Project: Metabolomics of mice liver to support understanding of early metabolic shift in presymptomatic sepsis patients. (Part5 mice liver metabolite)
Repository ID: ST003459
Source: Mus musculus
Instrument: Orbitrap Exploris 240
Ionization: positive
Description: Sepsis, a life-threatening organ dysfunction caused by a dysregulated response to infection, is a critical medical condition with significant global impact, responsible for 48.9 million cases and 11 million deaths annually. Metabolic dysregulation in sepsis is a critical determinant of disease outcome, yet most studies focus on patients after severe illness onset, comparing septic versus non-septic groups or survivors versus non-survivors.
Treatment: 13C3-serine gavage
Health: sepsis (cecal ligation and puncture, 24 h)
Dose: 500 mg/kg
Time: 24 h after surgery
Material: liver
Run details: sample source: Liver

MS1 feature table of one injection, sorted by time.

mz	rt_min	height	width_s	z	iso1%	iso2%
833.152	9.26	3.3e5	5	-	-	-
790.425	9.26	3.2e5	7	-	-	-
790.701	9.26	2.9e5	7	3	139	-
837.506	9.26	2.8e5	3	-	-	-
742.930	9.26	2.8e5	11	-	-	-
792.366	9.26	2.7e5	11	-	-	-
752.342	9.26	2.3e5	8	-	-	-
749.190	9.26	2.3e5	8	-	-	-
830.271	9.26	2.1e5	4	-	-	-
712.431	9.26	2.1e5	5	-	-	-
746.721	9.27	1.3e6	8	-	-	-
487.231	9.27	1.2e6	4	1	22	-
292.248	9.27	1.2e6	3	-	-	-
709.385	9.27	1.1e6	6	1	51	-
465.249	9.27	1.1e6	4	-	-	-
787.871	9.27	1.1e6	11	3	90	-
746.299	9.27	6.1e5	8	-	-	-
363.311	9.27	6.0e5	3	-	-	-
788.315	9.27	5.8e5	5	-	-	-
746.932	9.27	5.3e5	12	1	58	-
95.085	9.27	5.3e5	3	-	-	-
790.867	9.27	5.1e5	7	-	-	-
318.244	9.27	4.5e5	3	-	-	-
109.101	9.27	4.3e5	5	-	-	-
385.293	9.27	4.2e5	3	-	-	-
789.094	9.27	4.0e5	14	3	110	-
503.205	9.27	3.9e5	3	-	-	-
712.081	9.27	3.8e5	10	-	-	-
323.200	9.27	3.7e5	4	-	-	-
787.149	9.27	3.6e5	5	2	75	-
301.218	9.27	3.3e5	3	-	-	-
201.185	9.27	3.3e5	3	-	-	-
637.468	9.27	3.0e5	12	-	-	-
705.682	9.27	2.9e5	9	-	-	-
788.926	9.27	2.7e5	5	3	174	-
945.643	9.27	1.9e5	9	-	-	-
834.098	9.28	1.0e6	9	-	-	-
709.184	9.28	9.9e5	11	1	32	-
886.165	9.28	7.6e5	9	-	-	-
783.979	9.28	5.7e5	11	-	-	-
